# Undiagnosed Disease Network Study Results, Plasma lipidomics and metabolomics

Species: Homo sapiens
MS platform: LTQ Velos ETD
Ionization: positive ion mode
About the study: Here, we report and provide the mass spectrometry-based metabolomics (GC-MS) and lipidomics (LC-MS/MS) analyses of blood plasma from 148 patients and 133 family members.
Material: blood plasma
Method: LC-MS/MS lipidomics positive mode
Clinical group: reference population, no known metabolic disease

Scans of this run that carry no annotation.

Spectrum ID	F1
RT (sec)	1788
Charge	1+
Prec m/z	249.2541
118.120, 29
132.125, 100
189.156, 2
191.179, 1
203.205, 2
221.247, 1
231.213, 9
END

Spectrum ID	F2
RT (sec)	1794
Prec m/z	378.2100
123.080, 69
136.943, 62
141.089, 66
215.082, 65
266.201, 52
268.313, 54
277.115, 62
295.026, 62
318.206, 93
343.974, 76
360.184, 100
360.260, 97
360.297, 87
END

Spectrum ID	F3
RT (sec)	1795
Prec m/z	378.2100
99.132, 15
111.107, 8
115.155, 9
123.151, 12
157.071, 9
195.179, 17
290.250, 9
317.303, 10
318.272, 42
319.188, 21
320.246, 20
332.331, 12
334.213, 13
336.126, 8
342.338, 10
343.271, 14
360.248, 100
361.182, 63
END

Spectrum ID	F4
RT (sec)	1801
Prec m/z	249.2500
118.108, 26
132.088, 100
189.094, 1
191.046, 1
203.146, 2
205.119, 1
207.168, 2
213.233, 1
231.158, 10
END

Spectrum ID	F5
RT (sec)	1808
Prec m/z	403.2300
283.264, 100
284.267, 22
313.301, 2
384.229, 5
385.234, 2
END

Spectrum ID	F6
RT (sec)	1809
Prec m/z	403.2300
255.122, 2
271.036, 2
273.142, 2
283.315, 100
284.327, 36
286.293, 1
313.313, 2
321.080, 2
329.183, 29
343.110, 7
345.144, 3
357.220, 2
359.204, 1
361.216, 4
367.405, 2
384.375, 5
385.325, 16
386.220, 5
END

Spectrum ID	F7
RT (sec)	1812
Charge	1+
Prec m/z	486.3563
102.870, 51
115.125, 51
131.152, 48
141.916, 61
174.109, 49
181.083, 86
193.075, 59
255.229, 79
283.263, 87
287.343, 67
311.295, 100
343.132, 76
465.682, 58
END

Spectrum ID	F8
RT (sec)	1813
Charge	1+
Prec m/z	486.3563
202.160, 5
301.138, 5
355.246, 7
398.198, 13
399.303, 100
400.448, 7
401.256, 24
425.341, 9
426.242, 20
427.306, 7
428.296, 20
429.304, 5
450.426, 7
451.250, 11
467.459, 6
468.425, 65
469.449, 83
477.501, 9
END

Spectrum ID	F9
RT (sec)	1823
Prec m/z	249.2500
118.124, 28
132.126, 100
189.223, 2
191.148, 1
203.242, 2
205.170, 1
207.148, 2
231.133, 11
END

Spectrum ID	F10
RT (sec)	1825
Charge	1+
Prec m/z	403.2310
283.264, 100
284.267, 20
313.301, 2
384.229, 7
385.233, 2
END

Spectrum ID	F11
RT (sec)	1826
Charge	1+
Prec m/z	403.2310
197.129, 1
255.166, 3
271.219, 2
273.222, 2
283.302, 100
284.284, 33
313.383, 2
318.098, 1
329.169, 39
341.203, 1
343.178, 6
344.239, 2
345.212, 3
361.239, 4
367.395, 2
384.379, 6
385.340, 18
386.344, 4
END

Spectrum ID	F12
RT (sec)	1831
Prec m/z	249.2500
118.158, 30
132.151, 100
189.223, 2
193.221, 1
203.203, 3
205.176, 1
207.116, 1
213.080, 1
221.257, 1
231.194, 11
232.009, 2
END

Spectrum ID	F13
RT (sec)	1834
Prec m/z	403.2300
283.264, 100
284.267, 22
313.303, 1
384.229, 6
385.233, 2
END

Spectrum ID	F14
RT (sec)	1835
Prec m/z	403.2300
255.244, 2
271.023, 2
273.162, 3
283.322, 100
284.315, 35
284.980, 2
291.272, 1
301.330, 2
327.307, 1
329.225, 38
343.194, 7
345.297, 4
359.299, 2
361.388, 5
366.364, 1
367.334, 3
385.363, 21
386.271, 5
END

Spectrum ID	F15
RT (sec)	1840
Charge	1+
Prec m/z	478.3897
348.408, 9
391.429, 12
393.218, 13
394.040, 8
417.731, 15
418.450, 27
419.308, 22
420.372, 19
421.241, 16
433.513, 9
435.233, 14
437.223, 7
442.296, 9
443.287, 18
459.511, 18
460.384, 69
461.291, 100
469.489, 14
END

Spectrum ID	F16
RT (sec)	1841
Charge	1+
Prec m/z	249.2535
118.114, 32
132.124, 100
189.093, 2
191.134, 1
203.191, 2
205.127, 1
207.186, 2
221.110, 1
231.162, 11
232.212, 1
END

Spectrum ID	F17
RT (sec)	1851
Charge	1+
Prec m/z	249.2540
118.150, 26
132.155, 100
189.166, 3
203.184, 2
207.257, 2
221.178, 1
231.130, 10
232.041, 1
END

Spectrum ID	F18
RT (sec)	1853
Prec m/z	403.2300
123.090, 1
255.152, 1
269.185, 2
271.208, 2
273.009, 2
283.280, 100
284.280, 30
321.145, 2
329.125, 39
343.120, 6
345.133, 4
357.237, 2
359.255, 1
361.288, 4
367.436, 2
384.341, 6
385.284, 18
386.277, 6
END

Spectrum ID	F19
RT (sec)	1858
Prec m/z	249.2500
118.137, 27
132.145, 100
189.158, 3
205.121, 1
207.186, 1
221.223, 1
231.136, 12
232.264, 1
END

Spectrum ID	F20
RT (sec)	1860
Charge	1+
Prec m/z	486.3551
102.861, 57
114.141, 62
123.043, 60
128.993, 51
133.087, 84
134.999, 49
161.129, 70
247.786, 57
255.234, 76
283.260, 91
329.172, 100
343.219, 66
401.260, 75
425.178, 76
470.139, 68
END

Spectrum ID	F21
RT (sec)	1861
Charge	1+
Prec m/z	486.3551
283.293, 6
301.191, 5
398.288, 8
399.224, 100
401.137, 15
412.279, 6
423.485, 6
426.124, 27
427.230, 9
428.194, 17
442.195, 7
450.348, 5
451.291, 17
467.704, 8
468.345, 51
469.266, 72
470.019, 4
477.817, 4
END

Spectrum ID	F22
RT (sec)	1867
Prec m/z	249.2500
118.131, 28
132.126, 100
189.113, 2
191.132, 1
203.135, 2
207.262, 2
213.162, 1
221.157, 2
231.132, 11
232.094, 1
END

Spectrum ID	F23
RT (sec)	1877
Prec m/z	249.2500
118.111, 28
132.127, 100
161.155, 1
187.188, 1
189.061, 2
191.123, 1
203.166, 2
207.204, 2
213.235, 1
221.256, 2
231.164, 11
232.168, 1
END

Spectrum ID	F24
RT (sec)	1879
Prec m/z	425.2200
123.119, 8
181.148, 7
209.198, 6
237.148, 7
239.197, 6
251.152, 8
267.150, 6
295.167, 14
337.237, 11
343.195, 10
351.328, 8
365.254, 100
367.222, 18
379.366, 8
389.169, 13
406.450, 17
407.319, 73
408.416, 28
END

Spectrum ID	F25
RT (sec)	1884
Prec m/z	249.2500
118.135, 27
132.116, 100
189.160, 2
191.221, 1
203.139, 2
205.224, 1
207.188, 2
221.227, 1
231.151, 12
232.230, 1
END

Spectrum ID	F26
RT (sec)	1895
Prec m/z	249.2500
118.089, 26
132.123, 100
189.167, 2
191.057, 2
203.163, 2
207.123, 1
221.184, 1
231.143, 12
232.198, 1
END

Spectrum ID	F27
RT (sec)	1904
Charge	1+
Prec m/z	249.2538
118.118, 31
132.121, 100
161.123, 1
189.115, 2
191.121, 1
193.185, 1
203.219, 2
205.203, 1
207.132, 2
221.206, 1
231.162, 12
END

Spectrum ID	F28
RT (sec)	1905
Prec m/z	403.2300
283.264, 100
284.267, 21
313.300, 1
384.229, 6
385.232, 2
END

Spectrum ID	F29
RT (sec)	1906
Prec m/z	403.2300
255.133, 2
268.990, 2
271.252, 2
273.147, 2
283.284, 100
284.291, 30
284.971, 2
329.144, 39
341.328, 2
343.183, 5
345.170, 3
357.343, 2
358.993, 4
361.337, 4
366.693, 2
367.424, 3
385.406, 17
386.237, 4
END

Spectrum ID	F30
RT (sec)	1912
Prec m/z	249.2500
118.119, 29
123.092, 1
132.096, 100
189.128, 2
191.161, 1
203.235, 2
207.171, 2
213.167, 1
231.110, 11
END

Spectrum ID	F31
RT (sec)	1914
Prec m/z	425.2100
239.211, 9
251.151, 7
253.182, 7
267.242, 9
281.236, 8
295.174, 14
309.273, 7
311.234, 8
337.247, 13
351.164, 10
365.245, 100
367.200, 16
379.257, 9
383.213, 10
389.426, 9
406.498, 15
407.349, 65
408.386, 22
END

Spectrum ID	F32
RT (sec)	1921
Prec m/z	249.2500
118.103, 26
132.092, 100
161.104, 1
189.154, 2
191.176, 1
203.093, 2
205.059, 1
207.020, 2
213.188, 1
221.198, 1
231.223, 11
232.156, 1
END

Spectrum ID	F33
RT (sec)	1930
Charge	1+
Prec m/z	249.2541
118.129, 31
132.151, 100
149.141, 1
189.090, 2
191.144, 1
203.105, 2
205.164, 1
207.211, 2
213.185, 1
221.241, 1
231.155, 11
232.152, 1
END

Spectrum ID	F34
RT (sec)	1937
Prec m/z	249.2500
118.130, 27
132.144, 100
189.088, 2
191.067, 1
193.177, 1
203.224, 2
205.027, 2
207.215, 2
221.168, 1
231.138, 11
232.176, 1
END

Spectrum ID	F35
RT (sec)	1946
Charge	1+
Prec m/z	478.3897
337.271, 3
348.222, 4
391.348, 4
393.177, 8
394.183, 3
415.316, 5
417.433, 7
418.217, 13
419.197, 14
420.206, 9
421.258, 7
435.104, 4
437.235, 3
443.288, 8
459.443, 6
460.441, 35
461.363, 35
478.386, 100
END

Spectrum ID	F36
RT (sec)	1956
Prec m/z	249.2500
118.127, 25
132.156, 100
189.177, 2
191.131, 1
193.128, 1
203.161, 1
205.188, 1
207.131, 1
231.136, 11
END

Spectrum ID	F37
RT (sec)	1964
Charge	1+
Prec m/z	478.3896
347.210, 8
391.255, 9
393.128, 17
394.114, 8
397.267, 7
415.208, 9
418.238, 27
419.241, 34
420.255, 16
421.288, 13
433.461, 10
435.231, 8
442.358, 13
443.377, 22
459.530, 20
460.399, 78
461.318, 100
469.728, 10
END

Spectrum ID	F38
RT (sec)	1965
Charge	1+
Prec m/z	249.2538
118.125, 28
132.099, 100
132.893, 1
189.141, 3
191.117, 1
193.118, 1
203.157, 2
207.134, 2
213.234, 1
221.265, 1
231.151, 12
232.176, 1
END

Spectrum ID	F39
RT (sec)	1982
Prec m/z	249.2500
118.111, 26
132.126, 100
189.054, 2
191.138, 1
203.131, 3
207.058, 2
221.145, 2
231.150, 11
END

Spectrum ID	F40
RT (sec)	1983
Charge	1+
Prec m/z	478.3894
375.272, 3
391.199, 5
393.301, 7
417.395, 6
418.317, 14
419.147, 11
420.143, 6
421.190, 7
434.307, 4
435.165, 5
437.208, 4
442.201, 5
443.219, 8
460.213, 35
461.245, 44
469.117, 3
470.016, 4
478.385, 100
END

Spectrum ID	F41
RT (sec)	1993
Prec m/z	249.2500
118.125, 30
132.131, 100
189.145, 3
191.210, 1
203.186, 3
205.202, 1
207.102, 3
213.232, 1
221.251, 2
231.123, 12
232.164, 1
END

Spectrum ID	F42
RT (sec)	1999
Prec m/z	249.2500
118.109, 29
132.153, 100
189.209, 2
191.107, 2
203.149, 3
205.071, 1
207.090, 1
213.133, 1
221.187, 1
231.131, 11
END

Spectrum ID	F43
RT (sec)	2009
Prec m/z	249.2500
118.115, 29
132.110, 100
189.184, 2
191.126, 2
203.262, 3
207.108, 2
213.139, 1
231.123, 12
232.043, 1
END

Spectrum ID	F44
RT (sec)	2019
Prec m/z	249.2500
118.082, 28
132.103, 100
189.104, 1
191.073, 2
193.141, 1
203.204, 2
205.078, 1
207.112, 2
221.153, 2
231.117, 10
END

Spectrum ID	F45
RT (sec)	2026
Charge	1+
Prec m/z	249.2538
118.143, 33
132.154, 100
161.152, 1
189.115, 2
191.172, 1
193.155, 1
203.158, 2
207.225, 1
221.261, 1
231.157, 11
232.101, 1
END

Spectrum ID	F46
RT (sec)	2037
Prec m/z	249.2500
118.117, 28
132.138, 100
187.152, 1
189.134, 2
191.173, 2
203.184, 2
207.197, 2
221.270, 2
231.161, 12
232.215, 1
END
